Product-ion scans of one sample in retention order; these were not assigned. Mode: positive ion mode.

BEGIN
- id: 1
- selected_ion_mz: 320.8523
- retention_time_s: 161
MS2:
{319.1333, 7}
{312.1229, 6}
{283.1479, 9}
{275.0974, 8}
{259.1175, 8}
{239.0790, 7}
{227.1545, 7}
{227.1053, 12}
{226.1487, 10}
{223.1396, 7}
{220.0708, 8}
{207.0940, 7}
{206.0886, 100}
{199.0999, 7}
{185.9256, 9}
{170.0458, 7}
{166.0565, 9}
{164.0780, 12}
{163.1210, 8}
{141.0986, 8}
{129.0981, 20}
{128.0833, 6}
{116.0657, 7}
{115.0826, 9}
{93.0642, 8}
{87.0654, 7}
{85.0717, 8}
{84.0407, 6}
END

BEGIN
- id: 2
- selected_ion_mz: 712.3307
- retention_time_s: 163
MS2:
{710.1855, 14}
{709.2247, 13}
{654.9752, 17}
{590.9603, 16}
{543.2424, 13}
{387.2120, 13}
{384.0422, 13}
{373.1770, 14}
{363.2819, 13}
{348.0614, 13}
{345.0121, 13}
{288.1328, 20}
{287.1420, 14}
{286.1374, 100}
{274.2542, 19}
{265.0360, 17}
{246.1077, 15}
{202.0450, 15}
{175.8154, 20}
{172.0740, 18}
{171.0455, 13}
{164.0544, 16}
{141.0941, 16}
{138.0473, 14}
{136.0558, 15}
{134.0321, 12}
{129.1114, 13}
{116.0674, 20}
END

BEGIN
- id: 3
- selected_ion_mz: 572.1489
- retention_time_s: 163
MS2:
{525.2861, 14}
{494.9911, 12}
{367.1950, 14}
{362.2180, 14}
{355.1400, 12}
{348.0726, 11}
{341.1385, 11}
{329.2089, 11}
{326.1501, 11}
{312.1092, 12}
{273.1328, 13}
{272.0497, 17}
{258.1970, 13}
{244.1375, 11}
{236.1619, 14}
{230.1156, 11}
{228.0906, 13}
{191.1145, 12}
{156.0769, 11}
{155.0753, 11}
{153.0574, 17}
{152.0528, 100}
{129.0956, 14}
{113.0656, 12}
{110.0684, 27}
{98.0551, 15}
{97.0341, 14}
{86.0539, 13}
END

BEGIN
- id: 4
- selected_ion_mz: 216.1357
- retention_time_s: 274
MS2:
{216.1344, 22}
{184.0684, 5}
{177.0355, 6}
{172.0723, 21}
{169.0521, 4}
{162.0542, 7}
{160.0684, 18}
{159.0636, 100}
{158.0569, 17}
{146.0534, 8}
{137.9313, 9}
{131.0456, 6}
{130.0625, 18}
{126.1247, 4}
{122.0502, 8}
{120.0399, 7}
{116.0488, 7}
{105.0615, 7}
{93.0548, 5}
END

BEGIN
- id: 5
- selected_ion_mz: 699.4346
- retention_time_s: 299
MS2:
{699.4269, 19}
{696.3927, 14}
{586.9709, 10}
{582.1070, 14}
{499.0332, 10}
{473.1848, 11}
{441.2874, 12}
{392.1490, 12}
{388.2025, 22}
{387.2036, 30}
{375.1499, 10}
{374.1341, 12}
{373.1542, 10}
{370.1945, 9}
{369.1932, 100}
{362.0820, 14}
{353.2247, 9}
{329.1766, 10}
{302.9827, 14}
{267.0758, 12}
{238.8950, 9}
{229.0705, 10}
{211.0615, 9}
{184.0818, 9}
{165.0465, 10}
{161.0182, 10}
{141.0729, 12}
{105.0635, 10}
END

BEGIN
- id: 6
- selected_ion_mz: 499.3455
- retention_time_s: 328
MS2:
{481.2922, 11}
{419.2851, 10}
{401.2628, 15}
{400.9167, 12}
{394.2496, 10}
{388.8527, 11}
{369.1899, 15}
{353.2134, 9}
{344.9751, 14}
{343.1866, 10}
{335.9774, 10}
{335.9008, 10}
{335.2126, 14}
{297.1284, 11}
{296.9366, 12}
{287.1259, 11}
{240.1346, 12}
{235.1487, 17}
{221.1250, 15}
{185.0756, 12}
{184.0715, 100}
{179.0645, 12}
{174.8755, 12}
{166.1591, 13}
{132.1035, 11}
{102.0471, 12}
{97.9855, 15}
{93.0815, 10}
END

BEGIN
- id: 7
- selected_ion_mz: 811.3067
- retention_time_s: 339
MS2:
{808.4528, 4}
{551.2646, 4}
{534.1395, 4}
{490.8073, 6}
{486.0712, 4}
{445.2173, 4}
{428.1328, 6}
{427.1989, 8}
{427.1353, 11}
{426.1357, 35}
{425.1349, 100}
{409.1655, 6}
{405.0753, 4}
{366.2663, 4}
{366.0457, 5}
{359.2165, 4}
{336.9184, 5}
{244.0413, 5}
{184.0698, 4}
{134.9982, 4}
END

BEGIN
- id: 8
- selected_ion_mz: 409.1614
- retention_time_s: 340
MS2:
{409.1603, 100}
{364.3026, 15}
{353.1542, 7}
{337.1816, 8}
{309.2252, 7}
{298.1512, 6}
{283.1889, 8}
{263.8114, 9}
{231.2060, 6}
{227.0444, 6}
{223.0631, 9}
{222.1051, 9}
{212.1346, 8}
{203.1773, 10}
{184.0740, 10}
{163.1444, 6}
{140.9928, 6}
{140.1019, 8}
{123.1156, 6}
{119.0773, 6}
{110.0736, 7}
{109.0976, 9}
{107.0783, 8}
{102.0915, 11}
{98.9702, 7}
{83.0597, 7}
{80.9462, 6}
{58.9950, 7}
END

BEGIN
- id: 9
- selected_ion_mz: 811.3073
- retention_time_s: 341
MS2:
{749.0687, 7}
{617.0245, 11}
{611.7522, 8}
{597.0808, 8}
{532.1298, 8}
{493.1803, 8}
{472.9908, 8}
{466.1588, 8}
{428.1447, 10}
{427.1305, 10}
{426.1894, 8}
{426.1323, 36}
{425.1815, 12}
{425.1360, 100}
{409.1512, 10}
{380.2540, 8}
{344.1788, 8}
{276.7328, 9}
{231.0851, 8}
{206.9549, 9}
{199.1117, 8}
{198.0584, 8}
{184.0703, 12}
{168.0329, 8}
{155.1301, 7}
{132.9826, 11}
{127.1427, 7}
{125.0243, 9}
END

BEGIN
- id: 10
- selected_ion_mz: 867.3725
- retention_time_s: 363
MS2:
{456.1671, 5}
{455.1674, 17}
{454.1706, 24}
{453.1673, 100}
{437.1919, 6}
END

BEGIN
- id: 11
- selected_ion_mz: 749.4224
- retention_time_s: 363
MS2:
{514.1075, 4}
{439.2039, 14}
{438.1971, 32}
{437.1917, 100}
{433.0253, 4}
{422.2181, 4}
{416.2145, 6}
{415.2135, 8}
{333.2051, 4}
{291.1934, 6}
{285.1662, 4}
{131.0571, 4}
{119.0861, 9}
{95.0737, 4}
END

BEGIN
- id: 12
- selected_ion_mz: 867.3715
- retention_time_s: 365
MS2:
{456.1639, 6}
{455.1667, 12}
{454.1701, 30}
{453.1660, 100}
END

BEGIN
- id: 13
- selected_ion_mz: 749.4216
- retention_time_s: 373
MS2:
{747.5771, 6}
{628.9613, 5}
{586.8260, 5}
{581.1237, 6}
{453.1716, 5}
{443.5408, 5}
{439.1958, 6}
{438.1959, 35}
{437.2812, 5}
{437.1907, 100}
{416.2079, 13}
{411.1311, 6}
{403.1969, 6}
{341.3185, 5}
{338.3830, 5}
{337.2321, 6}
{335.2157, 9}
{302.2009, 5}
{288.8938, 6}
{283.1381, 5}
{184.0685, 7}
{181.0947, 5}
{135.0767, 6}
{133.0809, 5}
{121.0987, 5}
{118.9881, 5}
{111.9375, 6}
{57.0205, 6}
END

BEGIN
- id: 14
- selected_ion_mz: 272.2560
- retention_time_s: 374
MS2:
{270.1823, 15}
{237.0334, 11}
{229.1366, 14}
{226.2554, 14}
{199.0973, 11}
{198.0849, 12}
{191.0485, 10}
{186.0859, 22}
{185.1000, 13}
{185.0760, 25}
{184.0734, 82}
{172.0731, 40}
{168.0778, 20}
{167.0676, 12}
{164.0493, 13}
{160.0704, 25}
{159.0967, 10}
{159.0652, 100}
{158.0566, 12}
{147.9937, 17}
{145.0483, 10}
{143.0656, 11}
{132.0418, 12}
{131.0682, 10}
{130.0596, 10}
{118.8516, 11}
{111.9859, 15}
{96.9238, 12}
END

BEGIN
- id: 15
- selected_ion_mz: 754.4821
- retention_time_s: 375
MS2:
{730.2208, 4}
{562.9523, 4}
{530.8731, 5}
{505.9131, 6}
{458.9963, 4}
{440.1937, 5}
{439.1938, 13}
{438.1947, 30}
{437.1911, 100}
{397.8578, 5}
{363.1872, 4}
{363.0243, 4}
{338.2404, 5}
{337.3234, 5}
{278.9490, 6}
{247.8228, 4}
{217.1084, 5}
{184.0700, 15}
{171.1079, 4}
{164.9187, 5}
{162.0465, 4}
{110.8527, 6}
{95.0598, 6}
END

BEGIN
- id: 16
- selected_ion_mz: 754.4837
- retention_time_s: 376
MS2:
{654.8889, 5}
{637.2145, 5}
{592.2805, 5}
{582.7496, 5}
{570.7808, 5}
{566.1028, 7}
{563.3204, 6}
{513.2592, 9}
{488.0102, 5}
{483.1740, 6}
{482.0865, 6}
{440.2021, 5}
{439.2933, 5}
{439.1967, 5}
{439.0933, 6}
{438.1947, 32}
{437.2831, 5}
{437.1908, 100}
{415.2205, 7}
{410.0396, 5}
{405.0152, 5}
{391.1731, 5}
{357.0457, 5}
{339.1844, 5}
{319.1515, 5}
{285.1454, 6}
{184.0700, 26}
{179.1417, 8}
END

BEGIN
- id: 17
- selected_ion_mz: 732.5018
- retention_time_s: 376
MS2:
{730.5056, 16}
{641.2806, 12}
{633.1913, 14}
{625.3422, 15}
{621.8622, 14}
{555.8387, 14}
{541.0115, 13}
{534.8517, 12}
{534.7322, 15}
{491.1992, 13}
{437.1966, 18}
{421.9843, 12}
{413.1814, 12}
{375.0688, 12}
{369.9773, 12}
{358.1898, 12}
{357.2026, 12}
{345.2079, 14}
{318.2957, 25}
{303.3044, 12}
{282.2900, 13}
{218.9636, 15}
{184.0699, 100}
{156.1069, 14}
{123.1151, 12}
{115.0742, 12}
{107.0041, 12}
{86.1018, 16}
END

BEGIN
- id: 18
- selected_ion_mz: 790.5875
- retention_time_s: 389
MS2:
{752.2655, 11}
{675.0920, 11}
{651.5450, 11}
{615.1640, 16}
{606.5482, 19}
{603.5292, 12}
{586.0663, 11}
{577.5504, 11}
{521.2806, 11}
{493.2551, 12}
{483.3232, 14}
{478.2990, 13}
{451.2488, 12}
{417.2368, 11}
{355.1892, 14}
{339.2471, 11}
{292.3034, 12}
{291.2119, 25}
{267.2709, 17}
{265.2533, 14}
{233.1741, 21}
{216.0964, 17}
{185.0759, 32}
{184.0707, 100}
{175.1273, 39}
{118.0893, 18}
{117.0889, 15}
{96.9142, 14}
END

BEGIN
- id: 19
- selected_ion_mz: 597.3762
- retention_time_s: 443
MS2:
{595.4387, 5}
{595.3870, 9}
{507.3151, 5}
{462.2231, 6}
{364.2764, 7}
{343.2614, 6}
{341.3122, 6}
{341.0111, 6}
{320.2285, 20}
{319.2927, 5}
{319.2233, 100}
{318.2119, 6}
{302.1384, 9}
{301.1397, 32}
{298.2373, 5}
{282.2766, 4}
{247.8705, 5}
{245.0741, 6}
{242.2719, 5}
{241.0420, 5}
{216.8104, 5}
{189.1660, 6}
{184.0723, 8}
{175.0767, 5}
{168.9284, 5}
{151.0277, 6}
{133.0814, 5}
{100.0332, 5}
END

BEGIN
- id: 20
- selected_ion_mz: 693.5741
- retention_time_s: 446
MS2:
{617.2611, 14}
{549.4895, 22}
{548.4542, 13}
{547.3420, 15}
{543.8409, 14}
{489.3246, 15}
{489.2894, 13}
{419.1798, 18}
{379.3742, 13}
{375.2001, 13}
{367.6718, 13}
{365.2795, 47}
{364.2824, 100}
{353.2747, 14}
{352.2794, 41}
{341.2601, 16}
{332.8841, 16}
{264.2375, 14}
{263.1626, 12}
{209.1483, 14}
{198.1450, 12}
{186.0806, 13}
{184.0722, 27}
{175.0651, 13}
{121.1032, 15}
{105.1023, 13}
{102.0674, 17}
{82.9401, 16}
END

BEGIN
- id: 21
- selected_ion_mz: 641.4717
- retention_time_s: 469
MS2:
{639.5154, 5}
{639.4624, 4}
{556.1626, 4}
{363.2330, 5}
{346.2306, 7}
{345.2359, 43}
{344.2595, 30}
{344.2200, 12}
{343.2697, 4}
{343.2199, 100}
{342.3516, 4}
{342.2670, 5}
{334.3401, 5}
{327.2311, 9}
{322.2379, 7}
{321.2409, 16}
{306.2476, 5}
{300.2588, 5}
{295.2267, 5}
{264.1502, 5}
{251.7282, 5}
{193.0819, 5}
{171.1185, 5}
{166.0902, 5}
{133.0860, 5}
{115.0807, 4}
{99.0393, 4}
{95.0813, 6}
END

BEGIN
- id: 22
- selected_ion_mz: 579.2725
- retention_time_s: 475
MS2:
{579.2731, 100}
{562.2501, 12}
{561.2559, 18}
{501.3675, 11}
{493.8997, 15}
{413.3272, 11}
{386.3210, 10}
{384.2880, 10}
{334.1692, 11}
{321.2375, 15}
{315.9634, 10}
{301.1378, 10}
{288.2119, 12}
{270.1743, 11}
{263.2367, 21}
{260.9581, 11}
{247.1194, 10}
{242.1910, 14}
{241.2637, 11}
{217.1555, 10}
{206.0797, 12}
{191.0872, 13}
{189.1602, 12}
{187.1124, 9}
{181.0306, 9}
{136.9222, 10}
{119.0793, 10}
{107.0802, 12}
END

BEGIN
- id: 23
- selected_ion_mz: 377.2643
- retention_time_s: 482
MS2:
{368.3394, 22}
{367.1272, 26}
{337.2181, 41}
{322.1208, 21}
{295.2201, 34}
{292.1676, 30}
{290.2035, 21}
{288.2966, 40}
{288.1920, 25}
{279.1820, 21}
{267.2808, 29}
{265.2761, 47}
{264.2622, 31}
{254.1503, 36}
{229.1641, 16}
{227.1792, 33}
{204.8554, 38}
{198.2207, 40}
{196.0926, 44}
{195.0887, 34}
{184.0659, 30}
{182.0820, 100}
{181.0709, 41}
{180.0932, 32}
{166.0673, 40}
{143.0825, 24}
{122.0634, 35}
{95.0600, 46}
END

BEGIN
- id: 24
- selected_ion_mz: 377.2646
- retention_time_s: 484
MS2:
{375.3086, 28}
{343.2172, 30}
{322.1746, 36}
{319.1949, 37}
{318.1800, 43}
{312.3279, 30}
{305.2957, 35}
{287.1504, 38}
{279.1923, 44}
{266.2875, 30}
{264.2596, 62}
{255.1276, 29}
{223.1167, 35}
{202.0936, 28}
{195.0907, 40}
{194.0947, 34}
{184.0742, 26}
{182.0826, 100}
{180.1014, 38}
{167.1015, 36}
{162.1305, 38}
{138.0460, 48}
{133.0859, 32}
{132.9231, 28}
{124.9978, 32}
{117.0685, 26}
{100.0670, 39}
{91.0674, 28}
END

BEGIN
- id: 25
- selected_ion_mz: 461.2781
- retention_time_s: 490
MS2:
{461.2808, 100}
{417.3426, 10}
{404.3602, 10}
{345.2714, 10}
{341.3041, 10}
{304.0048, 9}
{280.2327, 10}
{236.9666, 10}
{222.9414, 12}
{219.1318, 11}
{206.9149, 13}
{201.0471, 9}
{199.0472, 12}
{194.9984, 9}
{186.0835, 16}
{184.0677, 39}
{183.1743, 13}
{174.0646, 12}
{167.0628, 10}
{159.1095, 10}
{158.0506, 14}
{157.1023, 11}
{156.1420, 12}
{144.0162, 10}
{131.0844, 12}
{127.0195, 11}
{121.0596, 14}
{83.0434, 13}
END

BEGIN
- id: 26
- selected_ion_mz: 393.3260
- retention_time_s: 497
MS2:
{393.3262, 100}
{391.2835, 7}
{374.3422, 7}
{371.7160, 8}
{363.2485, 10}
{362.4079, 7}
{361.2583, 8}
{359.3376, 8}
{350.3542, 9}
{333.1383, 7}
{304.2613, 7}
{293.2253, 7}
{292.9905, 9}
{279.2252, 8}
{278.7537, 8}
{265.2801, 8}
{264.2690, 15}
{245.2139, 8}
{233.2357, 7}
{199.0135, 8}
{195.1190, 9}
{192.9551, 8}
{184.0666, 20}
{141.9718, 7}
{140.0643, 9}
{128.1444, 8}
{124.0836, 7}
{104.1000, 7}
END

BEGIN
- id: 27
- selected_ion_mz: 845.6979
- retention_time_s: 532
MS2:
{843.6246, 5}
{842.6532, 6}
{783.5660, 6}
{782.5637, 5}
{781.4075, 5}
{721.4441, 4}
{713.4783, 4}
{703.6423, 5}
{685.6091, 4}
{666.5043, 4}
{661.6086, 13}
{614.8389, 4}
{446.3805, 5}
{422.2219, 4}
{385.1891, 5}
{339.2911, 4}
{282.1527, 4}
{204.0807, 4}
{185.0746, 12}
{184.0698, 100}
{125.0178, 4}
{124.9954, 4}
{87.0360, 5}
{83.0778, 5}
END

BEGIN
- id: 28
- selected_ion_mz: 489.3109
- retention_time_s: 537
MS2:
{489.3120, 100}
{471.2716, 2}
{437.3296, 2}
{423.2969, 2}
{370.3298, 2}
{363.1718, 2}
{359.3376, 2}
{359.1944, 2}
{341.3154, 2}
{327.2790, 2}
{306.2757, 2}
{300.1247, 2}
{267.1715, 2}
{253.0296, 2}
{239.1411, 2}
{210.1818, 2}
{209.1139, 2}
{207.1465, 2}
{202.0482, 2}
{192.0604, 2}
{159.0769, 2}
{134.1014, 2}
{131.0457, 2}
{128.1376, 2}
{121.0093, 2}
{107.0803, 3}
{104.0533, 2}
{86.0945, 2}
END

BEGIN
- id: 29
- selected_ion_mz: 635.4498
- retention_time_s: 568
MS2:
{633.4407, 17}
{603.5532, 13}
{551.3715, 15}
{522.5154, 15}
{520.6949, 13}
{377.2516, 13}
{376.1633, 14}
{372.9124, 12}
{365.1753, 12}
{350.9047, 13}
{341.2710, 13}
{281.2382, 12}
{261.1607, 12}
{233.1710, 14}
{229.1397, 12}
{203.1242, 15}
{185.1190, 12}
{184.0686, 100}
{175.1282, 24}
{169.1684, 14}
{165.1129, 13}
{155.0655, 16}
{145.0830, 20}
{137.1342, 15}
{125.0020, 13}
{117.0865, 12}
{101.0656, 12}
{100.0986, 13}
END

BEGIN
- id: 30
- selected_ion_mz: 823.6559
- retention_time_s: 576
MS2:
{765.5001, 6}
{763.5018, 6}
{756.5609, 9}
{750.5110, 6}
{650.4005, 4}
{542.3865, 4}
{465.3564, 4}
{442.3338, 6}
{441.3331, 10}
{425.3288, 9}
{424.3262, 27}
{423.4000, 5}
{423.3225, 100}
{184.0706, 44}
END

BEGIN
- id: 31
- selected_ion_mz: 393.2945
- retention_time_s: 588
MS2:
{391.3919, 5}
{391.2560, 4}
{352.1198, 4}
{348.2992, 6}
{333.1852, 7}
{311.1584, 5}
{296.1599, 7}
{279.1519, 6}
{264.2652, 12}
{241.1217, 6}
{236.2233, 4}
{226.1165, 5}
{225.0953, 4}
{223.8593, 4}
{184.1046, 7}
{184.0699, 14}
{177.0831, 5}
{151.0885, 5}
{151.0249, 5}
{150.0222, 13}
{149.0199, 100}
{148.0930, 7}
{124.9931, 5}
{107.0823, 7}
{102.0232, 6}
{86.0908, 5}
{63.9047, 5}
{59.9686, 6}
END

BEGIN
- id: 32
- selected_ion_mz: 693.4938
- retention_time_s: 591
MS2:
{691.4956, 23}
{690.4976, 20}
{689.4979, 16}
{565.5555, 16}
{552.5185, 35}
{551.4942, 42}
{435.2901, 17}
{407.3032, 19}
{327.2144, 22}
{320.2149, 23}
{319.2161, 16}
{229.1389, 33}
{222.1615, 16}
{204.1349, 16}
{203.1234, 34}
{200.1185, 19}
{184.0700, 100}
{183.9635, 16}
{182.1292, 17}
{171.1088, 19}
{157.1173, 16}
{145.0831, 46}
{137.1342, 18}
{134.1015, 22}
{119.0969, 16}
{117.0879, 17}
{99.0810, 17}
{79.0508, 17}
END

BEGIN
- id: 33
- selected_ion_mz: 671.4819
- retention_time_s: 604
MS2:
{671.4835, 100}
{669.6481, 10}
{669.4662, 21}
{667.5980, 13}
{567.5134, 12}
{549.3340, 10}
{341.2874, 15}
{335.2168, 16}
{333.2021, 17}
{317.2052, 17}
{260.2039, 10}
{249.1390, 10}
{236.1223, 11}
{205.0999, 12}
{200.1591, 12}
{175.1439, 10}
{156.1343, 12}
{153.1308, 15}
{149.0938, 13}
{146.9846, 11}
{133.0810, 10}
{129.0595, 12}
{123.1154, 13}
{120.0728, 12}
{103.0356, 13}
{99.0788, 12}
{89.0570, 10}
{87.0396, 13}
END

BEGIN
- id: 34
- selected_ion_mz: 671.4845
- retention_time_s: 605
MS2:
{671.4830, 100}
{669.5184, 13}
{669.4579, 16}
{668.5017, 13}
{543.3635, 11}
{531.4554, 11}
{520.3049, 12}
{396.3727, 14}
{359.2092, 13}
{339.3085, 11}
{339.2857, 19}
{337.2215, 11}
{334.2456, 11}
{319.2299, 11}
{282.7205, 13}
{282.2794, 11}
{254.9144, 12}
{246.1640, 12}
{238.2441, 14}
{207.1778, 11}
{203.1006, 11}
{197.1500, 12}
{188.1499, 13}
{177.0849, 22}
{133.0594, 13}
{111.1146, 11}
{99.0868, 11}
{91.0483, 12}
END

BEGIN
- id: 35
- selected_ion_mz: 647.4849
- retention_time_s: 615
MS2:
{647.4838, 100}
{645.5582, 13}
{645.4724, 31}
{644.4970, 34}
{571.1956, 15}
{515.8129, 13}
{468.3894, 17}
{389.2343, 15}
{341.3048, 16}
{339.2915, 17}
{335.2100, 19}
{333.1998, 13}
{328.2583, 16}
{312.2614, 15}
{282.2785, 25}
{264.2661, 75}
{239.2367, 12}
{237.2269, 14}
{228.1229, 14}
{227.1704, 13}
{195.1430, 12}
{195.1013, 12}
{193.1348, 12}
{184.0703, 27}
{162.0368, 14}
{133.1043, 16}
{124.0859, 13}
{95.0562, 16}
END

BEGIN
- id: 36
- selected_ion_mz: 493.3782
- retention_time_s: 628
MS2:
{493.3751, 10}
{491.4173, 6}
{454.3330, 12}
{453.3297, 6}
{452.3315, 17}
{451.3307, 39}
{450.7858, 5}
{435.3214, 11}
{434.3242, 35}
{433.3196, 74}
{407.3310, 7}
{406.3970, 7}
{406.3292, 47}
{405.3255, 100}
{404.3452, 6}
{397.3879, 6}
{314.8348, 7}
{310.1470, 5}
{309.1042, 10}
{305.8662, 5}
{267.9482, 5}
{262.2258, 6}
{223.1230, 5}
{207.8515, 6}
{197.0946, 6}
{195.0905, 6}
{188.0669, 5}
{149.1259, 5}
END

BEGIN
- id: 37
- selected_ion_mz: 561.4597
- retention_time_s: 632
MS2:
{559.5143, 100}
{559.4520, 25}
{559.3969, 15}
{545.3969, 15}
{520.4518, 15}
{520.4081, 31}
{519.4086, 58}
{519.3605, 19}
{517.3887, 16}
{501.3274, 17}
{457.2708, 16}
{437.3557, 18}
{417.3639, 16}
{406.3304, 34}
{404.3067, 34}
{386.3419, 14}
{375.0050, 18}
{309.3271, 18}
{306.3113, 14}
{259.1989, 19}
{235.1285, 16}
{214.1377, 15}
{163.0026, 15}
{132.0470, 18}
{123.0938, 18}
{114.0597, 20}
{107.0827, 21}
{87.0937, 18}
END

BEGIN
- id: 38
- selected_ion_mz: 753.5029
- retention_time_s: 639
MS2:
{750.5323, 6}
{738.5988, 5}
{697.4716, 8}
{694.5063, 8}
{687.4929, 6}
{666.4802, 10}
{632.4868, 6}
{614.5661, 7}
{574.4941, 7}
{573.4855, 8}
{570.5381, 8}
{552.4979, 7}
{551.5101, 8}
{407.2912, 6}
{258.8717, 6}
{230.1430, 6}
{216.9124, 5}
{207.9884, 6}
{203.1629, 5}
{184.0695, 100}
{177.0963, 6}
{164.0067, 16}
{146.9763, 17}
{133.0811, 15}
{125.1287, 7}
{119.0794, 5}
{101.0662, 10}
{87.0382, 16}
END

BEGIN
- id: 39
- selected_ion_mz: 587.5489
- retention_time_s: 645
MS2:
{587.5464, 100}
{585.5749, 7}
{552.4999, 9}
{548.3583, 10}
{545.4109, 7}
{545.3599, 10}
{539.5538, 10}
{528.3594, 7}
{495.3650, 7}
{421.1372, 9}
{371.1270, 7}
{309.3283, 7}
{300.2978, 7}
{296.2568, 9}
{280.1902, 8}
{228.1667, 9}
{189.1199, 11}
{184.8872, 7}
{184.0745, 8}
{177.1102, 8}
{173.0776, 10}
{166.1241, 13}
{166.0780, 11}
{147.1130, 7}
{122.1319, 9}
{121.0796, 9}
{118.9627, 7}
{97.0633, 13}
END

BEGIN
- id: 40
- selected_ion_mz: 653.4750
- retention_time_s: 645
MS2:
{653.4719, 100}
{651.5107, 24}
{650.4975, 19}
{649.3483, 11}
{608.4052, 12}
{580.6235, 11}
{434.2930, 11}
{411.2984, 13}
{406.2061, 12}
{383.2068, 13}
{338.2383, 14}
{327.2601, 13}
{310.2135, 14}
{309.1990, 11}
{297.2773, 12}
{297.2430, 17}
{265.2800, 11}
{265.2574, 16}
{264.2654, 18}
{252.2720, 13}
{232.0689, 14}
{217.1915, 16}
{214.0650, 11}
{184.0706, 18}
{171.0957, 13}
{163.0509, 12}
{140.1117, 13}
{101.0640, 15}
END

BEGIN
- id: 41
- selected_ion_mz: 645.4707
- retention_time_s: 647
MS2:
{645.4664, 100}
{643.5516, 37}
{642.5193, 13}
{597.4902, 14}
{486.5728, 16}
{479.8475, 13}
{449.3517, 14}
{390.2394, 13}
{378.3627, 22}
{369.2641, 14}
{333.2004, 24}
{313.2722, 25}
{277.2135, 14}
{264.2649, 23}
{259.1636, 13}
{252.2466, 14}
{239.1448, 13}
{235.9919, 14}
{235.1558, 15}
{234.0201, 14}
{215.1774, 14}
{177.1233, 14}
{171.0982, 15}
{154.0996, 13}
{153.1559, 16}
{138.9539, 13}
{97.1004, 13}
{83.0780, 13}
END

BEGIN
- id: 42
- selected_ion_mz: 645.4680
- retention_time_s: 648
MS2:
{645.4680, 100}
{643.5178, 18}
{614.4962, 12}
{609.5376, 13}
{586.4814, 12}
{505.3694, 13}
{479.3727, 17}
{473.0391, 15}
{437.2263, 12}
{353.2665, 13}
{339.2880, 13}
{335.2150, 12}
{333.2622, 20}
{314.2633, 12}
{294.2104, 12}
{260.2335, 12}
{229.1503, 14}
{225.2212, 14}
{221.1309, 23}
{205.1090, 12}
{186.9008, 12}
{183.2041, 13}
{177.1077, 12}
{134.0878, 11}
{133.0837, 18}
{127.1429, 15}
{121.1010, 12}
{101.0538, 14}
END

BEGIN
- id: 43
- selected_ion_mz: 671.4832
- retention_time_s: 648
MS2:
{671.4833, 100}
{669.6921, 14}
{669.4691, 14}
{668.4005, 14}
{654.5552, 14}
{634.5074, 13}
{629.5071, 12}
{616.4810, 15}
{571.3337, 13}
{502.4020, 14}
{460.3405, 12}
{390.8009, 13}
{384.3396, 14}
{353.2659, 14}
{320.1370, 15}
{299.3095, 12}
{284.2642, 13}
{277.2177, 12}
{275.1877, 15}
{259.2051, 13}
{217.1472, 15}
{211.0968, 17}
{198.0727, 14}
{184.8329, 13}
{176.0586, 14}
{157.1190, 17}
{113.0554, 13}
{95.0854, 15}
END

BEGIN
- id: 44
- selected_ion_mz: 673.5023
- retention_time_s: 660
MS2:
{673.5056, 100}
{671.6190, 15}
{671.4802, 42}
{671.3792, 16}
{670.6282, 11}
{657.5126, 11}
{638.7299, 11}
{606.4735, 14}
{605.4791, 14}
{570.5612, 12}
{569.5076, 16}
{532.5909, 11}
{519.3651, 13}
{489.3976, 11}
{425.2315, 13}
{391.2385, 24}
{333.2094, 21}
{331.1924, 12}
{250.1959, 12}
{213.1038, 13}
{199.2024, 11}
{175.0319, 11}
{152.8489, 16}
{146.9734, 12}
{139.9097, 11}
{133.0864, 12}
{89.0585, 13}
{77.0315, 15}
END

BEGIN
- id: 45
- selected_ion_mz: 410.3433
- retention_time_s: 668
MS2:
{410.3409, 100}
{393.4579, 8}
{381.2008, 10}
{372.2915, 10}
{371.2795, 6}
{369.2980, 5}
{366.3052, 8}
{350.2913, 8}
{348.2998, 7}
{337.3207, 7}
{328.2115, 8}
{325.2657, 13}
{324.2715, 21}
{324.2439, 12}
{311.2187, 10}
{310.2165, 9}
{308.2867, 7}
{307.1429, 8}
{244.9278, 8}
{242.2904, 12}
{231.1427, 11}
{184.0795, 7}
{152.0555, 7}
{149.0286, 9}
{128.0118, 11}
END

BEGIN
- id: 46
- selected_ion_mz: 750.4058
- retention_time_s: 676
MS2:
{748.6719, 13}
{748.5109, 11}
{731.5983, 12}
{712.3732, 29}
{711.3790, 67}
{710.3834, 50}
{710.3016, 12}
{709.5311, 12}
{709.4724, 10}
{709.3802, 100}
{688.6253, 10}
{606.5582, 15}
{591.5515, 11}
{570.5143, 11}
{516.7612, 12}
{452.9484, 12}
{370.2917, 12}
{262.9759, 10}
{258.1593, 12}
{233.1690, 13}
{195.0984, 10}
{185.0717, 13}
{184.0695, 43}
{184.0282, 10}
{175.0759, 10}
{146.9796, 12}
{144.0762, 14}
{87.0398, 12}
END

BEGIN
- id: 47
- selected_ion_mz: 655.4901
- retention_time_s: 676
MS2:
{655.4881, 100}
{653.6492, 10}
{653.5276, 10}
{653.4717, 16}
{589.4797, 20}
{480.1603, 10}
{405.2162, 11}
{352.2546, 9}
{339.2899, 10}
{308.3320, 10}
{306.3176, 10}
{264.2578, 9}
{261.2186, 9}
{261.1640, 9}
{233.2236, 10}
{191.1369, 10}
{190.1625, 9}
{180.1360, 10}
{177.1071, 15}
{174.1507, 9}
{167.0834, 9}
{162.1278, 9}
{161.1295, 10}
{151.9868, 9}
{149.1267, 10}
{141.0944, 11}
{133.0836, 10}
{115.0830, 9}
END

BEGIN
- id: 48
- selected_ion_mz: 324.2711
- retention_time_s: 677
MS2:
{324.2702, 100}
{297.0995, 5}
{292.0940, 4}
{282.3075, 4}
{277.1706, 5}
{265.1444, 5}
{258.0229, 5}
{252.1712, 4}
{251.9061, 5}
{247.0768, 6}
{238.1686, 4}
{224.1550, 5}
{217.1038, 5}
{212.1210, 4}
{200.1236, 7}
{189.1229, 4}
{186.1086, 5}
{182.1030, 4}
{174.0836, 6}
{154.0678, 6}
{140.0484, 6}
{126.0316, 4}
{114.0301, 5}
{112.0155, 5}
{111.1110, 6}
{99.0132, 25}
{98.0019, 7}
{75.9274, 6}
END

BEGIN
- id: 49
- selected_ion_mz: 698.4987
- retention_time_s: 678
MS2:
{694.6297, 21}
{682.4818, 19}
{681.4964, 16}
{637.5193, 16}
{631.4915, 26}
{629.4773, 35}
{615.4937, 15}
{610.3492, 19}
{548.4754, 15}
{423.3109, 15}
{415.0892, 16}
{367.3267, 18}
{357.2018, 18}
{351.7672, 15}
{312.3499, 16}
{298.1695, 15}
{261.2131, 20}
{255.9673, 15}
{193.1575, 15}
{184.0710, 42}
{163.1501, 17}
{129.0486, 16}
{120.1039, 15}
{120.0843, 30}
{119.0819, 100}
{111.0418, 17}
{79.9462, 15}
{59.9304, 18}
END

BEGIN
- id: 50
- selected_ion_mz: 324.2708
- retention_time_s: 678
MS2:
{324.2696, 100}
{315.9894, 3}
{266.1518, 5}
{242.1486, 5}
{238.1591, 3}
{210.1277, 3}
{209.9750, 4}
{201.1174, 4}
{200.1403, 3}
{191.0604, 3}
{187.0968, 4}
{183.0968, 4}
{182.0948, 6}
{169.0967, 3}
{154.0602, 3}
{140.9554, 4}
{128.0458, 4}
{127.0355, 3}
{126.0344, 7}
{125.0603, 3}
{122.0946, 3}
{113.0217, 3}
{112.0185, 9}
{110.0572, 3}
{101.0040, 4}
{100.0120, 5}
{99.0096, 12}
{90.9785, 3}
END

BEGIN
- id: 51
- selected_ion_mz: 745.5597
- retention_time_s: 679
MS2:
{709.3796, 45}
{703.4219, 15}
{647.4805, 16}
{619.5264, 21}
{608.5474, 16}
{605.5449, 24}
{605.4227, 19}
{604.5357, 42}
{603.5328, 100}
{602.5406, 20}
{599.5137, 16}
{544.5385, 16}
{338.2786, 18}
{337.2831, 15}
{319.3341, 17}
{302.2128, 16}
{267.2664, 17}
{264.2547, 15}
{261.1807, 18}
{198.9693, 17}
{191.1841, 15}
{184.0715, 56}
{178.1674, 15}
{164.1469, 15}
{163.1405, 20}
{141.0876, 17}
{85.0997, 19}
{83.0780, 18}
END

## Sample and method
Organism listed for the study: Homo sapiens
MS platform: maXis
Study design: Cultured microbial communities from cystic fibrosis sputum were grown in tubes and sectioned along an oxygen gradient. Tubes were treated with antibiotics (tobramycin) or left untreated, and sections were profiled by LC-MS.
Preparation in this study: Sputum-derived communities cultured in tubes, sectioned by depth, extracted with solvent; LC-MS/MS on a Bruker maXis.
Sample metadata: material: sputum culture section
Data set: 3D WinCF Tubes
Repository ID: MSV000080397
